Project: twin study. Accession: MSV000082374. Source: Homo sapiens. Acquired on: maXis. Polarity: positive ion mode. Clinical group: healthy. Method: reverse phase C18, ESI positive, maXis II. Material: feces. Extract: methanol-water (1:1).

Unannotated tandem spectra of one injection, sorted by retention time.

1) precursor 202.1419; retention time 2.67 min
peak_mz <- c(82.0634, 83.0454, 83.0837, 90.9422, 97.0628, 110.1007, 125.0202, 132.9455, 135.1144, 138.0615, 138.0907, 140.1043, 153.9542, 156.0994, 169.1036, 174.0622, 175.0598, 177.9782, 184.1323, 185.1360, 199.0585, 200.0636)
intensity <- c(3, 4, 4, 3, 4, 4, 4, 4, 4, 5, 15, 18, 4, 42, 4, 6, 5, 3, 100, 11, 3, 5)

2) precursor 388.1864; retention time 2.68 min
peak_mz <- c(80.0486, 84.0793, 89.0673, 112.0816, 121.0617, 151.0318, 163.0349, 170.1346, 177.1228, 180.0307, 180.0970, 188.0702, 191.0699, 192.0618, 201.9948, 216.1524, 218.0006, 233.0968, 235.8052, 236.1290, 245.0717, 249.1499, 262.1231, 274.9651, 287.1437, 317.1238, 317.8747, 328.1230, 328.1700, 334.2024, 343.1198, 353.1521, 368.2348, 381.3495, 386.2193, 388.1874)
intensity <- c(7, 7, 13, 9, 7, 7, 9, 12, 7, 7, 7, 11, 26, 8, 7, 12, 6, 7, 13, 7, 12, 7, 12, 12, 6, 13, 9, 6, 6, 7, 12, 9, 7, 7, 13, 100)

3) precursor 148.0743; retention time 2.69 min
peak_mz <- c(105.0298, 119.0727, 120.0777, 121.0590, 130.0634, 131.0681, 133.0501, 148.0747)
intensity <- c(15, 10, 16, 3, 17, 5, 3, 100)

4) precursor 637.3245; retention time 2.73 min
peak_mz <- c(136.0758, 182.0831, 195.0958, 196.0970, 197.1072, 198.1126, 209.1067, 210.1135, 211.1190, 212.1292, 223.1247, 224.1283, 225.1399, 239.1540, 269.1305, 270.1348, 271.1448, 283.1429, 284.1508, 285.1607, 329.1492, 343.1653, 344.1740, 345.1775, 469.2573, 512.2393, 633.8507, 634.3521, 635.3235, 637.3257)
intensity <- c(4, 2, 2, 2, 4, 2, 5, 4, 4, 4, 3, 4, 5, 3, 13, 5, 8, 2, 6, 7, 4, 56, 62, 12, 9, 6, 2, 3, 2, 100)

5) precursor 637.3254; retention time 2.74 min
peak_mz <- c(136.0755, 164.0680, 166.0839, 195.0952, 197.0984, 198.1127, 210.1127, 211.1233, 212.1222, 224.1175, 225.1378, 226.1473, 227.1541, 239.1542, 269.1297, 270.1365, 271.1434, 272.1436, 283.1423, 284.1518, 285.1589, 286.1597, 329.1496, 343.1649, 344.1720, 345.1794, 346.1839, 469.2547, 470.2591, 512.2019, 512.2406, 514.2540, 637.3230)
intensity <- c(2, 3, 3, 2, 3, 2, 3, 12, 4, 2, 9, 3, 2, 4, 11, 8, 7, 2, 3, 4, 12, 3, 3, 42, 65, 40, 8, 9, 7, 2, 4, 6, 100)

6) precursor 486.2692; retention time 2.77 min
peak_mz <- c(85.0850, 88.0422, 144.0797, 156.0778, 163.0824, 173.1112, 178.0980, 178.1175, 180.1026, 182.0934, 183.0967, 185.0743, 185.1049, 188.1172, 193.1218, 196.1062, 197.0842, 198.1035, 199.0938, 201.1167, 202.0809, 213.1130, 230.1236, 252.0969, 269.1389, 293.1764, 303.1708, 349.1341, 360.1887, 361.1872, 361.2772, 362.1860, 396.2338, 404.1600, 484.2840, 486.2707)
intensity <- c(6, 7, 10, 7, 6, 6, 13, 7, 14, 9, 7, 11, 8, 6, 6, 19, 6, 10, 12, 6, 7, 6, 7, 6, 19, 6, 6, 9, 7, 52, 7, 16, 6, 6, 26, 100)

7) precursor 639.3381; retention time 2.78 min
peak_mz <- c(109.0693, 120.0742, 127.0749, 127.0926, 131.0423, 164.0599, 180.0995, 193.0759, 197.1057, 202.0616, 205.0832, 211.1208, 212.1360, 232.1589, 236.1336, 260.1151, 270.1357, 271.1458, 272.1422, 276.0550, 285.1566, 320.9080, 339.1658, 343.1658, 344.1652, 345.1805, 346.1849, 352.1474, 356.1555, 452.2500, 470.2682, 478.7181, 514.2567, 605.7057, 621.5596, 639.3406)
intensity <- c(13, 11, 22, 13, 11, 18, 18, 12, 18, 11, 11, 19, 11, 12, 12, 13, 16, 44, 23, 11, 26, 13, 11, 13, 18, 97, 43, 13, 13, 13, 11, 12, 14, 13, 15, 100)

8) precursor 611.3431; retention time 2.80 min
peak_mz <- c(83.0825, 136.0767, 166.0889, 180.1031, 194.0806, 196.0974, 211.1248, 212.1272, 225.1396, 256.1193, 257.1288, 269.1285, 283.1640, 285.1568, 301.1569, 329.1549, 331.1620, 343.1617, 344.0929, 344.1730, 345.1775, 348.2076, 359.1674, 408.2248, 466.2380, 468.2498, 469.2530, 470.2523, 472.2525, 591.3201, 592.3160, 593.3347, 594.3302, 595.3326, 609.3411, 611.3466)
intensity <- c(3, 4, 7, 9, 7, 5, 14, 6, 5, 4, 5, 8, 3, 14, 18, 7, 5, 11, 4, 26, 8, 3, 4, 7, 6, 65, 20, 4, 5, 15, 8, 100, 31, 9, 6, 55)

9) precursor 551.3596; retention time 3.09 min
peak_mz <- c(83.0862, 122.0954, 126.0887, 136.1111, 166.0850, 178.0883, 180.0990, 183.0902, 184.0983, 196.1031, 197.1051, 198.1154, 211.1239, 212.1340, 213.1395, 225.1361, 226.1436, 227.1560, 228.1618, 241.1675, 271.1423, 272.1506, 299.1740, 300.1828, 301.1900, 302.1928, 424.2559, 426.2746, 427.2746, 549.3450, 551.3596)
intensity <- c(1, 2, 2, 1, 3, 1, 2, 1, 2, 1, 3, 3, 2, 1, 2, 2, 1, 3, 2, 3, 3, 2, 4, 7, 34, 6, 1, 21, 4, 8, 100)

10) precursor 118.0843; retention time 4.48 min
peak_mz <- c(79.0150, 97.0094, 112.9490, 118.0856)
intensity <- c(4, 12, 13, 100)

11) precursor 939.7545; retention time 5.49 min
peak_mz <- c(321.2090, 322.2121, 339.2202, 340.2239, 345.2385, 357.2307, 358.2346, 375.2411, 376.2481, 639.4874, 640.4910, 641.4904)
intensity <- c(20, 5, 100, 16, 10, 93, 15, 34, 6, 83, 30, 5)

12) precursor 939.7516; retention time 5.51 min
peak_mz <- c(321.2092, 339.2203, 340.2231, 341.2254, 345.2376, 357.2306, 358.2348, 375.2397, 376.2438, 639.4861, 640.4893, 641.4896)
intensity <- c(22, 100, 15, 4, 7, 87, 18, 22, 6, 58, 19, 3)

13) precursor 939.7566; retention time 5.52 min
peak_mz <- c(321.2082, 339.2202, 340.2230, 345.2367, 357.2306, 358.2350, 375.2414, 639.4864, 640.4886, 641.4939)
intensity <- c(14, 50, 8, 9, 47, 10, 14, 100, 31, 8)

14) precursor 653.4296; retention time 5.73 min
peak_mz <- c(130.9987, 140.9872, 140.9939, 158.9948, 173.0083, 174.9888, 189.0067, 191.0155, 201.0407, 203.0228, 203.0600, 215.0553, 217.0665, 218.0734, 271.0878, 274.1000, 284.0922, 297.0913, 298.1077, 312.1226, 349.1401, 351.1679, 352.1777, 353.1787, 369.1679, 370.1875, 371.1882, 372.1940, 373.1910, 374.1935, 375.1859, 388.2046, 391.1984, 650.4362, 651.4305, 653.4328)
intensity <- c(9, 10, 12, 14, 15, 16, 15, 12, 24, 16, 13, 29, 9, 12, 10, 10, 15, 15, 13, 10, 8, 12, 11, 11, 10, 70, 100, 18, 50, 10, 24, 12, 24, 24, 70, 86)

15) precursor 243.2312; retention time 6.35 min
peak_mz <- c(89.0572, 99.1211, 129.9794, 173.1486, 174.9860, 180.0959, 203.0757, 203.1361, 205.0100, 205.1998, 210.0021, 210.1120, 212.9218, 227.0937, 243.2344)
intensity <- c(11, 6, 5, 7, 6, 6, 5, 6, 16, 4, 5, 4, 6, 6, 100)

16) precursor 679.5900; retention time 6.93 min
peak_mz <- c(93.0684, 107.0424, 107.0878, 122.0259, 123.0372, 130.0483, 159.1238, 165.0919, 185.0087, 190.9935, 198.1224, 209.1252, 226.0462, 234.1441, 251.0680, 271.2236, 271.9760, 285.2276, 322.3078, 335.0860, 339.1336, 351.2868, 352.2887, 358.2745, 375.2488, 383.3492, 390.2780, 430.3654, 435.3146, 495.2599, 495.4404, 502.3471, 508.5109, 511.5170, 638.4411, 659.4376)
intensity <- c(6, 7, 7, 4, 8, 17, 4, 21, 5, 4, 4, 5, 5, 4, 41, 6, 6, 6, 5, 4, 8, 100, 25, 4, 6, 5, 5, 4, 5, 5, 4, 6, 4, 6, 5, 7)

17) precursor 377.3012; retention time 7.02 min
peak_mz <- c(109.0981, 128.0603, 129.9613, 130.9990, 133.0967, 135.1173, 139.9808, 148.1207, 149.1283, 157.0110, 159.0039, 159.0918, 171.0280, 174.9940, 182.9841, 184.0806, 184.9867, 189.0069, 199.0244, 203.1724, 233.0231, 250.1061, 283.1302, 285.2886, 301.2123, 311.2810, 335.1422, 337.1706, 339.1890, 339.2380, 340.2284, 354.2003, 357.0315, 357.1949, 375.3305, 377.3004)
intensity <- c(5, 5, 5, 12, 6, 7, 6, 5, 7, 14, 5, 8, 7, 13, 5, 9, 5, 8, 7, 5, 5, 7, 10, 6, 7, 9, 4, 6, 13, 8, 6, 7, 5, 7, 8, 100)

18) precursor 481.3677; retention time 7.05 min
peak_mz <- c(85.0291, 125.0959, 151.9883, 154.9915, 165.0524, 180.1715, 191.1805, 193.0148, 204.9912, 205.1543, 206.8717, 208.0116, 212.1325, 219.8581, 223.0899, 233.0068, 236.0004, 281.1204, 294.9454, 295.0924, 315.2248, 345.2372, 347.2963, 351.9501, 411.3583, 422.2093, 435.1668, 464.0502, 467.0765, 479.3202, 479.3547, 481.3673)
intensity <- c(8, 8, 6, 8, 10, 10, 5, 7, 6, 9, 5, 7, 8, 6, 8, 5, 9, 4, 6, 6, 8, 9, 5, 7, 7, 5, 6, 8, 9, 4, 11, 100)

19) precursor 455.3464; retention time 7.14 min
peak_mz <- c(95.0870, 96.0874, 133.0216, 145.1153, 160.1181, 165.0977, 172.0436, 187.0342, 197.1565, 217.0088, 217.1180, 255.1237, 273.1750, 305.2839, 306.2828, 372.1689, 419.3656, 439.3198, 453.2925, 453.3405, 453.3680, 455.3488)
intensity <- c(2, 2, 4, 2, 2, 1, 3, 2, 2, 2, 2, 2, 3, 1, 2, 2, 2, 2, 2, 3, 3, 100)

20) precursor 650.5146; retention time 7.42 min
peak_mz <- c(109.1002, 110.0944, 124.9969, 172.1182, 177.1611, 185.0751, 204.1007, 215.1803, 237.2207, 252.2670, 266.2883, 272.9684, 279.2413, 294.2747, 294.3116, 312.2895, 315.2434, 319.2242, 320.2250, 321.2419, 471.3517, 488.4781, 506.4876, 507.4903, 509.4949, 524.4136, 524.5045, 525.5012, 525.6791, 526.5134, 534.6400, 549.2973, 553.5449, 647.4952)
intensity <- c(4, 4, 3, 3, 5, 4, 4, 4, 5, 12, 8, 4, 5, 7, 4, 7, 3, 7, 3, 6, 4, 7, 5, 10, 3, 3, 100, 30, 3, 11, 4, 3, 4, 6)

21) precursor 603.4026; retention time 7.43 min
peak_mz <- c(82.0749, 101.0703, 105.0627, 106.0740, 112.9578, 119.0826, 123.0380, 149.0980, 149.1346, 157.0990, 162.1312, 177.1122, 181.1222, 187.1503, 197.1444, 203.1632, 226.2276, 229.1180, 246.1578, 271.1714, 286.0622, 341.2766, 352.2451, 357.2756, 358.2793, 359.2850, 380.2123, 383.2499, 397.2706, 398.2724, 399.3160, 600.4118, 600.4639, 600.5459, 601.4705, 603.4034)
intensity <- c(1, 1, 1, 1, 1, 2, 1, 1, 1, 2, 1, 1, 1, 1, 1, 1, 1, 7, 1, 1, 1, 1, 1, 2, 3, 3, 1, 1, 10, 2, 1, 1, 2, 1, 2, 100)

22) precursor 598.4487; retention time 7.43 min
peak_mz <- c(85.0616, 119.0841, 121.0649, 121.0931, 131.0841, 133.0995, 134.1003, 135.1168, 137.1309, 145.1021, 147.1084, 149.1288, 160.1160, 161.1293, 162.1300, 163.1444, 195.1115, 197.1429, 207.1360, 216.1819, 243.2063, 246.0194, 261.1815, 292.9758, 316.2045, 338.3458, 339.2704, 357.2781, 357.3257, 358.2856, 359.2846, 375.2919, 397.2723, 595.4354, 595.5637, 596.4402)
intensity <- c(3, 4, 3, 4, 5, 4, 3, 8, 3, 6, 4, 10, 4, 5, 4, 4, 3, 4, 5, 5, 5, 5, 4, 4, 4, 3, 8, 100, 4, 20, 6, 4, 4, 33, 4, 12)

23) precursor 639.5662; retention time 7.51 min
peak_mz <- c(81.0699, 84.0793, 85.0828, 93.0602, 102.0865, 129.1004, 130.0841, 133.1044, 147.1102, 148.1125, 157.0993, 170.0892, 195.1185, 215.1817, 256.2126, 283.2643, 357.2788, 551.2900, 552.5354, 603.5470, 604.5443, 621.5570, 622.5612, 636.4873, 639.5669)
intensity <- c(1, 21, 1, 1, 1, 9, 7, 1, 6, 1, 1, 1, 1, 1, 1, 3, 3, 1, 1, 2, 2, 1, 1, 1, 100)

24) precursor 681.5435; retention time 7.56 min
peak_mz <- c(97.0999, 112.1225, 121.0971, 127.1125, 150.0589, 189.0780, 221.1124, 237.0770, 266.2812, 281.2379, 299.2540, 309.1473, 337.2452, 356.0970, 357.2721, 358.2761, 359.2859, 381.2085, 382.3432, 383.3490, 397.2708, 398.2724, 418.2616, 491.4907, 508.5128, 509.5083, 510.3435, 510.5130, 537.5031, 538.4824, 552.5417, 599.0309, 678.5417, 678.5884, 679.5263, 681.5420)
intensity <- c(1, 1, 1, 1, 1, 1, 1, 1, 1, 1, 1, 1, 1, 1, 1, 1, 1, 1, 3, 1, 16, 4, 1, 1, 4, 2, 1, 1, 1, 1, 1, 1, 1, 1, 5, 100)

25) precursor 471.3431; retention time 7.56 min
peak_mz <- c(133.1010, 137.0560, 139.1146, 155.0484, 172.0820, 173.1279, 180.9857, 225.0834, 267.1069, 271.1236, 401.2395, 416.1504, 461.9933, 463.8500, 468.3551, 469.3623, 469.4400, 469.7726, 471.3431)
intensity <- c(2, 2, 3, 4, 3, 2, 2, 2, 3, 2, 2, 3, 1, 1, 6, 20, 2, 2, 100)

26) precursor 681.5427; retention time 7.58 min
peak_mz <- c(107.0803, 118.0717, 121.0999, 123.1120, 169.0859, 171.1077, 181.0789, 195.1140, 197.0785, 199.0366, 205.1044, 209.1534, 232.0965, 240.2673, 256.2621, 279.2303, 299.2311, 341.2839, 371.2233, 382.3447, 397.2707, 398.2820, 399.2603, 413.2959, 429.0966, 490.4984, 508.5081, 509.5065, 533.9241, 547.0930, 552.5198, 555.4722, 674.6212, 678.5478, 678.6194, 681.5447)
intensity <- c(3, 2, 5, 3, 2, 2, 3, 2, 2, 2, 2, 2, 2, 3, 2, 3, 2, 3, 2, 10, 27, 7, 2, 3, 2, 3, 17, 4, 2, 2, 3, 2, 3, 2, 2, 100)

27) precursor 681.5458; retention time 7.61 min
peak_mz <- c(109.1033, 120.0094, 133.0915, 135.1149, 142.9415, 155.0128, 175.1471, 183.0874, 193.0830, 211.1034, 241.1938, 254.2777, 264.2702, 290.1778, 297.1212, 321.2421, 324.2631, 334.2701, 382.3455, 383.3570, 397.2694, 398.2794, 399.2819, 402.2928, 404.2895, 415.2769, 480.4634, 508.5110, 509.5203, 515.3239, 518.3936, 619.4913, 654.1647, 663.4552, 679.4700, 681.5427)
intensity <- c(1, 1, 1, 2, 2, 2, 1, 1, 2, 1, 2, 2, 1, 1, 2, 1, 3, 1, 2, 2, 35, 5, 2, 1, 1, 1, 1, 5, 2, 1, 1, 2, 2, 2, 1, 100)

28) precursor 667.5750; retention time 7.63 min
peak_mz <- c(95.0859, 102.0568, 149.0887, 158.0937, 175.1176, 209.1396, 243.0795, 252.2690, 253.2724, 270.2794, 294.2849, 295.2809, 312.2908, 313.3003, 316.2644, 382.3458, 520.4989, 521.5072, 538.4692, 538.5251, 539.5252, 540.5249, 573.2911, 608.5297, 614.5342, 664.4276, 664.5464, 664.5775, 664.6142, 665.4861, 665.6162, 667.5757)
intensity <- c(5, 3, 3, 10, 16, 3, 3, 6, 4, 11, 14, 4, 17, 4, 4, 11, 4, 7, 3, 100, 25, 4, 4, 6, 3, 6, 5, 7, 5, 3, 7, 53)

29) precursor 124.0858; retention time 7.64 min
peak_mz <- c(81.0693, 97.0083, 98.0060, 112.0191, 124.0866)
intensity <- c(6, 6, 4, 8, 100)

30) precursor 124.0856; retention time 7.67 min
peak_mz <- c(123.0955, 124.0858)
intensity <- c(9, 100)

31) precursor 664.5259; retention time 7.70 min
peak_mz <- c(95.0850, 97.0990, 177.1622, 206.1934, 232.1035, 240.2678, 252.2698, 270.2785, 283.2089, 294.2780, 294.3048, 306.2477, 312.2902, 359.2885, 382.3533, 502.5030, 503.3932, 520.5321, 521.5237, 525.5125, 538.5220, 538.6870, 539.5286, 540.5295, 625.5078)
intensity <- c(5, 3, 3, 3, 4, 3, 5, 4, 4, 9, 10, 3, 15, 4, 4, 10, 3, 6, 8, 3, 100, 3, 32, 5, 3)

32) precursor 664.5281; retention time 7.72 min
peak_mz <- c(95.0846, 252.2705, 294.2763, 312.2885, 382.3421, 520.5120, 521.5191, 538.5200, 539.5222, 540.5245)
intensity <- c(7, 7, 6, 9, 4, 13, 4, 100, 38, 4)

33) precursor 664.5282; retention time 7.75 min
peak_mz <- c(81.0682, 116.0635, 135.1163, 252.2673, 294.2780, 305.2460, 312.2888, 382.3424, 520.5125, 538.5206, 539.4730, 539.5231, 540.5214, 662.5892)
intensity <- c(6, 3, 4, 6, 14, 3, 17, 4, 14, 100, 4, 40, 8, 3)

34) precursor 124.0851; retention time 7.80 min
peak_mz <- c(83.0578, 115.9635, 124.0852)
intensity <- c(7, 6, 100)

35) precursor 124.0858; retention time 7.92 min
peak_mz <- c(122.9175, 123.0416, 123.0869, 124.0367, 124.0597, 124.0845)
intensity <- c(9, 11, 15, 8, 8, 100)

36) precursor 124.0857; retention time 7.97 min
peak_mz <- c(98.0078, 122.0776, 124.0846)
intensity <- c(3, 5, 100)

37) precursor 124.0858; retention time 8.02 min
peak_mz <- c(83.0555, 84.0401, 107.0675, 124.0856)
intensity <- c(3, 4, 3, 100)

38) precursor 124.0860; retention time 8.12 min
peak_mz <- c(83.0595, 124.0860)
intensity <- c(12, 100)

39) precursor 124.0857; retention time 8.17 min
peak_mz <- c(84.0448, 124.0842)
intensity <- c(5, 100)

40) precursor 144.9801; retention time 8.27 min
peak_mz <- c(103.0490, 104.0436, 121.9661, 123.9630, 129.0167, 131.9576, 144.9805)
intensity <- c(9, 20, 100, 21, 11, 15, 14)
